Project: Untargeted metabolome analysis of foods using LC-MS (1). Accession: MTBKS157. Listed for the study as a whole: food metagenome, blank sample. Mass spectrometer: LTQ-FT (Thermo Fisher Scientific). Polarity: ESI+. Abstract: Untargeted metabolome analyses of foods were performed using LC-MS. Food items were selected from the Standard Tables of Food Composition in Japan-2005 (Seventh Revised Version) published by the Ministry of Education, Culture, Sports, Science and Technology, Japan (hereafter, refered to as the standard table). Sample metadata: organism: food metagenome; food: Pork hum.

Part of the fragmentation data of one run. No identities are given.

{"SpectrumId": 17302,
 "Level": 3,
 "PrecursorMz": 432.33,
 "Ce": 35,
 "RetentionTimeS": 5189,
 "peakList": {"278.41": 100}}

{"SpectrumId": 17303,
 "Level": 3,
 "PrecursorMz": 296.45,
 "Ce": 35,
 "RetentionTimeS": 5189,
 "peakList": {"278.38": 100, "99.89": 18, "252.67": 15}}

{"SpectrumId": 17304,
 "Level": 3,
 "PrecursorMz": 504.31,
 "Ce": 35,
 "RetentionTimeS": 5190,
 "peakList": {"263.25": 100, "417.24": 57, "245.22": 29, "445.35": 25, "155.02": 16, "444.42": 16, "332.46": 10, "151.08": 6, "189.08": 4, "502.46": 4, "406.29": 4, "351.22": 4, "408.26": 4, "378.51": 4, "394.31": 3, "309.29": 3, "217.23": 3, "179.16": 2, "283.19": 2}}

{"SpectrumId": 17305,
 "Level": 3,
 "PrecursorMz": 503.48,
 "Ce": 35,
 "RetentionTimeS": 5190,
 "peakList": {"444.33": 100, "445.34": 34, "443.67": 32, "263.33": 11, "245.26": 10, "417.18": 8, "476.32": 8, "181.01": 6, "165.64": 5, "320.31": 5, "240.23": 4, "458.42": 4, "322.79": 3, "164.01": 3, "308.12": 3, "159.54": 3, "416.42": 2}}

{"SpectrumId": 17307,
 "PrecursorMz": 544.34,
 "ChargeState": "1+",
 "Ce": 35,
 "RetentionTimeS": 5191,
 "peakList": {"526.43": 100, "184.05": 12, "484.39": 2}}

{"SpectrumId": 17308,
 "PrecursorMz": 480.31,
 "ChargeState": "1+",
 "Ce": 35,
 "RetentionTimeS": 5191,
 "peakList": {"339.30": 100, "462.31": 7}}

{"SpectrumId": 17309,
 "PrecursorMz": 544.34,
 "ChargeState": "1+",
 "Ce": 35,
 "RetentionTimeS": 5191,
 "peakList": {"526.42": 100, "527.42": 68, "184.08": 17}}

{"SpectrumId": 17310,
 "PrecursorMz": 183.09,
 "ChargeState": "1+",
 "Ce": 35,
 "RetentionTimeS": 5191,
 "peakList": {"164.90": 100, "146.86": 48, "128.93": 10}}

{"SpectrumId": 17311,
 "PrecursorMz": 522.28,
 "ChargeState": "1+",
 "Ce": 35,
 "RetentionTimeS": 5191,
 "peakList": {"504.41": 100, "503.55": 71, "184.09": 33, "337.30": 22, "185.10": 13, "417.10": 6, "185.98": 6, "263.26": 4}}

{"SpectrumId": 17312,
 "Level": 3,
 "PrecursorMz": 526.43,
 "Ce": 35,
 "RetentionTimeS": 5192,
 "peakList": {"180.89": 100, "198.97": 33, "467.28": 31, "185.18": 28, "269.34": 25, "203.08": 16, "439.12": 14, "234.90": 12, "287.17": 12, "229.12": 8, "166.06": 5, "156.95": 5, "303.18": 4, "173.05": 4}}

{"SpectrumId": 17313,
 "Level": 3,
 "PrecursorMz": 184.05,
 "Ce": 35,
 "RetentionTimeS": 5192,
 "peakList": {"85.93": 100, "124.85": 50}}

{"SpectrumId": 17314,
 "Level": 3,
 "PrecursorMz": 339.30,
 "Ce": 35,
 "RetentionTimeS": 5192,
 "peakList": {"265.34": 100, "247.26": 69, "135.12": 35, "120.99": 20, "149.07": 17, "165.23": 13, "109.03": 13, "151.09": 11, "191.23": 10, "123.06": 8, "166.94": 7, "163.19": 7, "321.43": 6, "110.98": 5, "107.05": 5, "152.97": 5, "209.39": 4, "125.02": 4, "245.34": 3, "205.11": 3, "138.90": 3, "195.25": 3}}

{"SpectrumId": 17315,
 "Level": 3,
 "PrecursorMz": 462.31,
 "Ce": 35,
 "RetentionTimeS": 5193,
 "peakList": {"419.21": 100, "335.03": 64, "280.29": 40}}

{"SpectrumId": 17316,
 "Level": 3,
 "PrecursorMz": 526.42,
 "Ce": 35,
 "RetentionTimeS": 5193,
 "peakList": {"181.02": 100, "269.21": 52, "467.24": 17, "185.21": 13, "298.98": 8, "182.23": 7, "508.31": 6, "164.11": 6, "160.90": 5, "173.20": 5, "159.03": 5, "157.19": 5, "243.15": 4, "297.46": 4, "165.86": 4, "468.16": 3, "155.47": 3, "213.49": 3, "163.12": 3, "175.12": 2, "235.20": 2, "275.07": 2}}

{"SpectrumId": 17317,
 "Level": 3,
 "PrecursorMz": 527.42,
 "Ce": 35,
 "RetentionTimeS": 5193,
 "peakList": {"467.93": 100, "181.08": 98, "436.00": 38, "236.03": 35, "159.03": 24, "174.92": 21, "509.73": 21}}

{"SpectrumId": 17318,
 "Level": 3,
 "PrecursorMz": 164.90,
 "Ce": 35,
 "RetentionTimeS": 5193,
 "peakList": {"146.96": 100, "128.88": 20, "145.70": 3, "110.87": 2}}

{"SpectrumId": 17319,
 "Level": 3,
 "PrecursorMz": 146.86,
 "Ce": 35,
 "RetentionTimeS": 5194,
 "peakList": {"68.84": 100, "129.03": 17}}

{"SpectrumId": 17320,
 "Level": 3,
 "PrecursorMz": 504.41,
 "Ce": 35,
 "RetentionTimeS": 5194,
 "peakList": {"263.23": 100, "417.21": 45, "245.21": 32, "445.34": 25, "291.22": 6, "155.04": 5, "406.54": 4, "251.06": 3, "476.29": 3, "486.34": 3, "333.12": 3, "337.50": 3, "332.46": 2, "458.07": 2, "321.03": 2, "444.39": 2}}

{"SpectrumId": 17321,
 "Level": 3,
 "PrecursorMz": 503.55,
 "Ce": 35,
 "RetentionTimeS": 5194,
 "peakList": {"444.27": 100, "445.45": 53, "263.23": 47, "443.64": 19, "417.13": 15, "245.17": 12, "486.48": 9, "350.39": 6, "189.12": 5, "264.42": 4, "373.35": 4, "273.33": 4, "476.59": 4, "235.52": 3, "241.81": 3, "347.31": 3, "458.44": 3, "162.93": 3, "165.18": 2}}

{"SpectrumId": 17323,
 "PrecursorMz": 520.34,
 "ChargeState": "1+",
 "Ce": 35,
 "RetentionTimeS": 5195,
 "peakList": {"502.41": 100, "184.09": 85}}

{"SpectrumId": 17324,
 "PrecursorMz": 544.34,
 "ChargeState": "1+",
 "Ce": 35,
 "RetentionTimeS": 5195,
 "peakList": {"526.41": 100, "527.44": 63, "183.96": 15}}

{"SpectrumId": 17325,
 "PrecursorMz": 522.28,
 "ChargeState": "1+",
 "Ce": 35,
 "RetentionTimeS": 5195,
 "peakList": {"504.26": 100, "503.44": 79, "183.95": 37, "337.40": 16, "185.06": 9, "263.31": 6, "417.09": 4, "186.15": 2}}

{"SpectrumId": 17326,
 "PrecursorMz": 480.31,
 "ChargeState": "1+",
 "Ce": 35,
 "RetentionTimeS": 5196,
 "peakList": {"339.38": 100, "462.24": 8}}

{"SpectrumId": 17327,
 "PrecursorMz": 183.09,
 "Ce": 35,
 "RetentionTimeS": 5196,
 "peakList": {"164.88": 100, "146.92": 54, "128.94": 12}}

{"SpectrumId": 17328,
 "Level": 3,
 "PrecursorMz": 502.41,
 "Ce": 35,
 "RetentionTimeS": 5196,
 "peakList": {"443.36": 100}}

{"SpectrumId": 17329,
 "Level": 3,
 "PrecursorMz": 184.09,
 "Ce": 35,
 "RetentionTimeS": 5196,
 "peakList": {"85.97": 100, "125.01": 35, "60.07": 11, "165.87": 6, "70.86": 4, "67.72": 3, "83.91": 2}}

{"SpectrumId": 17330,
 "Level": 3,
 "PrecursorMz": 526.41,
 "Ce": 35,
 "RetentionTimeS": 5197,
 "peakList": {"181.00": 100, "467.43": 44, "181.88": 10, "269.32": 9, "480.56": 8, "199.01": 8, "288.30": 8, "157.03": 7, "468.35": 6, "185.00": 5, "187.14": 4, "222.15": 4, "335.48": 2}}

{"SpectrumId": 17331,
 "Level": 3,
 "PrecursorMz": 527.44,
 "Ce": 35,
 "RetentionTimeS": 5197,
 "peakList": {"181.06": 100, "181.97": 20, "468.41": 20, "349.37": 16, "186.07": 9, "216.06": 9, "385.48": 7, "200.35": 6, "439.97": 4, "343.09": 4}}

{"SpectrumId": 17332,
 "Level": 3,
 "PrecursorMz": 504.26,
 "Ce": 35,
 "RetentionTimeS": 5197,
 "peakList": {"263.15": 100, "417.08": 46, "444.14": 43, "245.29": 35, "445.35": 12, "154.91": 9, "476.51": 5, "321.17": 4, "178.88": 3, "143.91": 3, "293.10": 2, "361.08": 2, "462.19": 2, "264.19": 2, "151.08": 2, "207.29": 2, "307.20": 2}}

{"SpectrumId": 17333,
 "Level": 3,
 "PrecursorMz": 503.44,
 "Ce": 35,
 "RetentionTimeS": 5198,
 "peakList": {"444.32": 100, "443.51": 16, "445.43": 13, "476.13": 7, "332.47": 5, "302.55": 4, "293.11": 4, "320.57": 4, "181.08": 2, "150.12": 2}}

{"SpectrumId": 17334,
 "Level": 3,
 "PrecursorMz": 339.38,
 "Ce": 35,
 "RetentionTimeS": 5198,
 "peakList": {"265.29": 100, "135.06": 40, "149.07": 36, "120.88": 32, "247.26": 30, "163.20": 16, "151.08": 14, "303.33": 13, "106.78": 12, "123.21": 11, "125.11": 9, "177.29": 9, "139.07": 8, "110.89": 7, "136.99": 7, "99.04": 5, "97.13": 5, "191.23": 4, "195.35": 4, "209.18": 4, "181.12": 4, "215.24": 3}}

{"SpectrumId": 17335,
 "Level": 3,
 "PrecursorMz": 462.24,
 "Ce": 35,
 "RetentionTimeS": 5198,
 "peakList": {"308.30": 100, "419.31": 73, "265.45": 47, "264.33": 40, "339.24": 9}}

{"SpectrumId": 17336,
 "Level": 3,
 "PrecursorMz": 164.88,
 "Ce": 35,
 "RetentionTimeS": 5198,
 "peakList": {"146.90": 100, "128.95": 22}}

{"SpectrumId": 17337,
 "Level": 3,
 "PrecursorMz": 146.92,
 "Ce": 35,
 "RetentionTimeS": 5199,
 "peakList": {"69.01": 100, "129.06": 14, "100.97": 10, "87.07": 4, "82.96": 3, "99.39": 3}}

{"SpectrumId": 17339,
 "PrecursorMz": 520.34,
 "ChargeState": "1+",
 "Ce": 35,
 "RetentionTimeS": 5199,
 "peakList": {"502.40": 100, "184.00": 58}}

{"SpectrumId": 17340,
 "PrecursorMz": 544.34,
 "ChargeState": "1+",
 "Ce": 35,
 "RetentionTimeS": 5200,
 "peakList": {"526.41": 100, "527.46": 48, "184.04": 15}}

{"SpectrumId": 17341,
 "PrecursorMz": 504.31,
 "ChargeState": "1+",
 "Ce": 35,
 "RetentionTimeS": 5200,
 "peakList": {"486.22": 100, "363.34": 40, "443.22": 8, "289.26": 4, "461.32": 3}}

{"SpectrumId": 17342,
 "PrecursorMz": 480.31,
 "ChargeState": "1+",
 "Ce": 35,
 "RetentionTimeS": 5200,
 "peakList": {"339.30": 100, "462.34": 5}}

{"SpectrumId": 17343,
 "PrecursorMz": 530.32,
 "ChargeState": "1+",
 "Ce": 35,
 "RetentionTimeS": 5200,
 "peakList": {"389.38": 100, "512.36": 7}}

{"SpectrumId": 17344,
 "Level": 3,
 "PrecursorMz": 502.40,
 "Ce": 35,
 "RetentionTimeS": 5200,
 "peakList": {"443.40": 100, "307.43": 3}}

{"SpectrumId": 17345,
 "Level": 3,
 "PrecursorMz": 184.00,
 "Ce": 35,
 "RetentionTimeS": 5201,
 "peakList": {"85.92": 100, "124.95": 70, "166.08": 12, "60.06": 7, "70.90": 4}}

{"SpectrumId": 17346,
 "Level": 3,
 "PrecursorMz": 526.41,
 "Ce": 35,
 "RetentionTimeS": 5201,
 "peakList": {"180.94": 100, "467.32": 40, "269.34": 17, "199.15": 17, "203.28": 14, "171.06": 7, "187.24": 5, "222.36": 5, "205.53": 5, "151.10": 4, "227.02": 3, "186.10": 3, "177.36": 3, "235.00": 2, "163.10": 2, "287.30": 2, "288.89": 2, "241.49": 2, "231.18": 2}}

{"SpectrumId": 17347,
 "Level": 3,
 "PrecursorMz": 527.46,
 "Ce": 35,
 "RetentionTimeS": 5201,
 "peakList": {"180.86": 100, "468.20": 58, "270.46": 46, "241.37": 44, "339.22": 18, "143.44": 10, "172.20": 9}}

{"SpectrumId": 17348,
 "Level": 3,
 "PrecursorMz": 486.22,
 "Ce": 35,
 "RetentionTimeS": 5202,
 "peakList": {"443.36": 100, "289.29": 37, "271.28": 33, "332.49": 19, "468.25": 11, "248.34": 9, "363.14": 9, "261.40": 8, "205.04": 8, "189.13": 5, "178.86": 4, "388.45": 3, "231.03": 3}}

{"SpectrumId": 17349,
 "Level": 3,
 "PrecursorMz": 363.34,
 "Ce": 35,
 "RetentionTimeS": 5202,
 "peakList": {"271.19": 100, "205.14": 31, "289.44": 25, "117.03": 13, "118.97": 11, "134.82": 10, "189.07": 9, "172.84": 6, "161.13": 6, "299.41": 5, "242.91": 5, "345.57": 4, "130.95": 4, "265.34": 4, "159.10": 3, "179.20": 3, "176.73": 3, "233.32": 3, "220.89": 3, "146.65": 2, "132.89": 2, "234.92": 2}}

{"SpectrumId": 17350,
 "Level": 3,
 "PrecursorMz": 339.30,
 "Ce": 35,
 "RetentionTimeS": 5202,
 "peakList": {"265.28": 100, "247.21": 68, "135.08": 33, "148.99": 28, "121.12": 27, "191.15": 15, "167.16": 13, "177.14": 11, "123.26": 9, "106.52": 9, "181.10": 9, "126.84": 7, "137.07": 7, "163.20": 7, "290.64": 6, "151.32": 4, "105.02": 4, "99.22": 3, "245.05": 3, "209.11": 3, "109.07": 2}}

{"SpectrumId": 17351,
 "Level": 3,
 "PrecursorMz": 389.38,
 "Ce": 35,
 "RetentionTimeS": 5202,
 "peakList": {"135.15": 100, "173.36": 53, "185.10": 45, "315.39": 42, "148.99": 40, "170.94": 38, "213.34": 32, "183.24": 32, "223.21": 32, "147.12": 31, "121.05": 31, "168.80": 30, "131.08": 29, "203.16": 26, "175.22": 24, "132.87": 22, "345.59": 21, "221.25": 21, "186.91": 20, "167.08": 19, "333.61": 18, "177.35": 18}}

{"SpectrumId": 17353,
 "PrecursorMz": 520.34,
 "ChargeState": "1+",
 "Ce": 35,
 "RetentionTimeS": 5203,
 "peakList": {"502.47": 100, "183.99": 75}}

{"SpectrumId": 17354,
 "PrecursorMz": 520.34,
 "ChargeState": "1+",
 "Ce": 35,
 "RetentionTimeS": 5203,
 "peakList": {"183.99": 100, "503.44": 86, "502.41": 85, "185.14": 13}}

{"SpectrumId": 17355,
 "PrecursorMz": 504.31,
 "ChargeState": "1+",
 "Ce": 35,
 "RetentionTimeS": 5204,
 "peakList": {"486.30": 100, "363.36": 38, "443.36": 9, "289.24": 4, "271.31": 3}}

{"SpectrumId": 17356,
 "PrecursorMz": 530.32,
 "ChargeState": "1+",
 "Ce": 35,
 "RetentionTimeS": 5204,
 "peakList": {"389.34": 100, "512.29": 7}}

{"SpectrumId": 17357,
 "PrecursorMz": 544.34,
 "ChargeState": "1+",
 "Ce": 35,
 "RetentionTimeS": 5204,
 "peakList": {"528.49": 100, "527.57": 67, "184.09": 12, "441.34": 12, "361.31": 6, "287.32": 4, "526.34": 4, "184.95": 3}}

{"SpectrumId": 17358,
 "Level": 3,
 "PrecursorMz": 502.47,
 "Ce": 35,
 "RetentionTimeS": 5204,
 "peakList": {"443.40": 100, "307.49": 4}}

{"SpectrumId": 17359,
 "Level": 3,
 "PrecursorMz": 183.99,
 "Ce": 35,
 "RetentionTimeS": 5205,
 "peakList": {"85.99": 100, "124.97": 39, "60.01": 17, "50.53": 15, "166.18": 10, "104.02": 6, "70.85": 2}}

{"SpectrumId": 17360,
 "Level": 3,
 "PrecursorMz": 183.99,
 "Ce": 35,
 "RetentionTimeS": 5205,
 "peakList": {"85.89": 100, "124.90": 44, "165.88": 11, "60.12": 8, "71.00": 2}}

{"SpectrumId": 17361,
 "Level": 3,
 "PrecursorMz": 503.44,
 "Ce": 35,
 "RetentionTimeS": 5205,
 "peakList": {"444.36": 100, "443.27": 17, "166.29": 3, "208.25": 3, "205.34": 2, "164.14": 2}}

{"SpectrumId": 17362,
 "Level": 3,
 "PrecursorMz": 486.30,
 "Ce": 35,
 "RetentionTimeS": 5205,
 "peakList": {"443.30": 100, "289.31": 65, "332.53": 30, "271.41": 26, "468.47": 10, "261.22": 7, "327.52": 6, "388.27": 5, "314.96": 4, "363.36": 3, "331.40": 3, "303.51": 3, "457.42": 3, "393.18": 3, "191.08": 3, "297.37": 3, "361.07": 2, "356.19": 2}}

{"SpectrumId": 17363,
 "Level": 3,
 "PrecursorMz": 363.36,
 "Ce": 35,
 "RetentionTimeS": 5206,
 "peakList": {"271.33": 100, "289.36": 46, "121.05": 43, "172.96": 19, "205.05": 19, "135.14": 17, "160.78": 17, "243.10": 16, "144.77": 16, "159.10": 15, "109.10": 14, "267.43": 12, "244.84": 9, "197.37": 8, "203.13": 7, "345.51": 6, "149.03": 6, "204.24": 6, "273.13": 3, "140.71": 2}}

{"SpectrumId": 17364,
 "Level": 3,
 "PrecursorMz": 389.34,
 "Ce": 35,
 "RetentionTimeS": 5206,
 "peakList": {"147.17": 100, "215.17": 83, "121.09": 82, "171.21": 79, "297.25": 79, "131.10": 78, "259.40": 65, "203.01": 64, "159.03": 58, "185.18": 57, "135.06": 49, "199.16": 46, "315.40": 45, "173.20": 45, "187.19": 39, "201.08": 37, "162.98": 36, "213.25": 31, "116.90": 30, "189.07": 30, "241.23": 29, "175.04": 27}}

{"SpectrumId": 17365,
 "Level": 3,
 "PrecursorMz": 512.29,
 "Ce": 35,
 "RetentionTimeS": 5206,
 "peakList": {"469.33": 100, "358.40": 38, "160.86": 32, "415.21": 20, "149.26": 19, "254.98": 19, "494.50": 19, "449.76": 17, "306.10": 13, "315.21": 11, "221.84": 9, "297.18": 8, "362.27": 6, "281.47": 6, "387.31": 5}}

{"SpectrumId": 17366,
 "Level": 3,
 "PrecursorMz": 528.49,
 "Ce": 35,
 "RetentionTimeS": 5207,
 "peakList": {"181.13": 100, "161.17": 73, "441.18": 70, "469.38": 70, "158.89": 69, "528.86": 34, "167.35": 33, "186.98": 33, "203.20": 33, "357.52": 22, "374.42": 18, "269.54": 18, "182.09": 15, "214.13": 11, "270.20": 11, "333.38": 11, "423.26": 10}}

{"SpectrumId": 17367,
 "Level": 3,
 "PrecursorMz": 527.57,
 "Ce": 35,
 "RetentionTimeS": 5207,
 "peakList": {"271.20": 100, "180.91": 99, "269.46": 98, "342.29": 43, "425.41": 31, "466.98": 29, "467.90": 24, "204.13": 16, "278.10": 15, "200.14": 12, "440.03": 11, "270.39": 11, "158.09": 10}}

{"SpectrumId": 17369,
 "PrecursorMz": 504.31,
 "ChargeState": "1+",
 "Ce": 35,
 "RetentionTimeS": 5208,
 "peakList": {"486.23": 100, "363.35": 38, "443.24": 9, "289.22": 4, "271.35": 4}}
